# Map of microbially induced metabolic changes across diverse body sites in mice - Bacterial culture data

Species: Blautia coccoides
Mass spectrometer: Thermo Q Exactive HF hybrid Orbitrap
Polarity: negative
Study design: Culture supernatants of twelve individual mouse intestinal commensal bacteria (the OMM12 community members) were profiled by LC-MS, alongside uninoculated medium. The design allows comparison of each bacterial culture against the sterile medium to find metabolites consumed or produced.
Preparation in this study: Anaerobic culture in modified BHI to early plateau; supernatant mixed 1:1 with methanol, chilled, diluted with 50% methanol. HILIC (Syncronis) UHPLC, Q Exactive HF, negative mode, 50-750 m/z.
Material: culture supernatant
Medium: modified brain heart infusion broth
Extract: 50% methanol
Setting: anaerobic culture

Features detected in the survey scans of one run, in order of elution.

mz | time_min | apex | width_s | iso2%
462.182 | 8.63 | 4.5e4 | 3 | -
404.140 | 8.63 | 3.2e4 | 3 | -
90.027 | 8.63 | 2.6e4 | 131 | -
270.156 | 8.63 | 2.5e4 | 3 | -
402.234 | 8.63 | 2.3e4 | 4 | -
340.161 | 8.63 | 2.2e4 | 5 | -
444.172 | 8.63 | 1.9e4 | 3 | -
500.282 | 8.63 | 1.9e4 | 3 | -
147.066 | 8.63 | 1.6e4 | 8 | -
429.245 | 8.63 | 1.4e4 | 3 | -
418.156 | 8.63 | 1.3e4 | 2 | -
322.043 | 8.64 | 1.0e5 | 4 | -
373.207 | 8.64 | 7.5e4 | 4 | -
117.928 | 8.64 | 6.4e4 | 19 | -
317.145 | 8.64 | 6.4e4 | 3 | -
389.130 | 8.64 | 3.3e4 | 3 | -
224.067 | 8.64 | 3.2e4 | 3 | -
171.040 | 8.64 | 2.8e4 | 2 | -
326.145 | 8.64 | 2.5e4 | 4 | -
704.235 | 8.64 | 1.2e4 | 2 | -
247.129 | 8.64 | 1.1e4 | 6 | -
100.926 | 8.65 | 4.0e4 | 9 | -
532.235 | 8.65 | 2.6e4 | 3 | -
313.187 | 8.65 | 1.7e4 | 5 | -
444.244 | 8.65 | 1.5e4 | 8 | -
175.957 | 8.65 | 1.2e4 | 5 | -
211.083 | 8.66 | 4.8e4 | 4 | -
283.103 | 8.66 | 3.7e4 | 2 | -
171.910 | 8.66 | 3.3e4 | 3 | -
300.047 | 8.66 | 2.3e4 | 5 | -
446.260 | 8.66 | 2.2e4 | 3 | -
259.021 | 8.66 | 2.1e4 | 13 | -
287.171 | 8.66 | 1.6e4 | 4 | -
201.051 | 8.66 | 1.6e4 | 3 | -
515.281 | 8.66 | 1.4e4 | 4 | -
161.092 | 8.66 | 1.3e4 | 3 | -
219.061 | 8.66 | 1.2e4 | 3 | -
282.119 | 8.68 | 9.0e4 | 3 | -
362.049 | 8.68 | 6.5e4 | 5 | -
268.104 | 8.68 | 4.1e4 | 3 | -
549.214 | 8.68 | 4.0e4 | 3 | -
274.151 | 8.68 | 2.4e4 | 3 | -
260.087 | 8.68 | 2.3e4 | 3 | -
455.260 | 8.68 | 1.6e4 | 3 | -
100.914 | 8.68 | 1.5e4 | 24 | -
443.630 | 8.68 | 1.4e4 | 6 | -
312.130 | 8.68 | 1.4e4 | 4 | -
115.897 | 8.68 | 1.2e4 | 24 | -
469.276 | 8.69 | 6.1e4 | 5 | -
114.988 | 8.69 | 5.9e4 | 4 | -
128.928 | 8.69 | 3.1e4 | 10 | -
244.140 | 8.69 | 3.1e4 | 4 | -
460.222 | 8.69 | 2.6e4 | 2 | -
259.140 | 8.69 | 2.6e4 | 7 | -
487.208 | 8.69 | 2.2e4 | 5 | -
303.166 | 8.69 | 1.8e4 | 4 | -
174.933 | 8.69 | 1.5e4 | 10 | -
84.938 | 8.69 | 1.5e4 | 10 | -
392.238 | 8.69 | 1.1e4 | 2 | -
201.957 | 8.70 | 1.1e5 | 7 | -
232.129 | 8.70 | 9.3e4 | 4 | -
102.932 | 8.70 | 6.6e4 | 22 | -
129.936 | 8.70 | 6.4e4 | 5 | -
142.928 | 8.70 | 6.3e4 | 7 | -
117.919 | 8.70 | 6.0e4 | 7 | -
145.931 | 8.70 | 4.8e4 | 10 | -
226.965 | 8.70 | 3.9e4 | 3 | -
174.925 | 8.70 | 2.5e4 | 5 | -
97.931 | 8.70 | 1.9e4 | 8 | -
102.988 | 8.70 | 1.8e4 | 3 | -
160.935 | 8.70 | 1.7e4 | 4 | -
157.967 | 8.70 | 1.7e4 | 8 | -
163.897 | 8.70 | 1.4e4 | 4 | -
202.957 | 8.70 | 1.1e4 | 9 | -
302.145 | 8.71 | 3.2e4 | 2 | -
361.171 | 8.71 | 2.9e4 | 3 | -
217.118 | 8.71 | 2.4e4 | 3 | -
245.946 | 8.71 | 1.4e4 | 8 | -
257.113 | 8.71 | 1.2e4 | 5 | -
521.737 | 8.71 | 1.1e4 | 2 | -
301.161 | 8.73 | 1.1e5 | 3 | -
331.161 | 8.73 | 7.0e4 | 3 | -
273.155 | 8.73 | 5.7e4 | 3 | -
345.176 | 8.73 | 2.5e4 | 5 | -
540.169 | 8.73 | 1.4e4 | 4 | -
621.198 | 8.74 | 2.4e4 | 4 | -
210.949 | 8.74 | 2.2e4 | 4 | -
492.292 | 8.74 | 1.4e4 | 5 | -
243.930 | 8.75 | 3.2e4 | 4 | -
241.891 | 8.75 | 2.3e4 | 6 | -
228.063 | 8.75 | 2.2e4 | 4 | -
414.281 | 8.75 | 1.2e4 | 3 | -
227.936 | 8.75 | 1.2e4 | 3 | -
174.946 | 8.75 | 1.1e4 | 3 | -
146.960 | 8.76 | 8.9e4 | 2 | -
216.927 | 8.76 | 7.8e4 | 4 | -
292.922 | 8.76 | 7.7e4 | 3 | -
88.988 | 8.76 | 7.3e4 | 5 | -
229.936 | 8.76 | 7.2e4 | 4 | -
347.155 | 8.76 | 6.2e4 | 3 | -
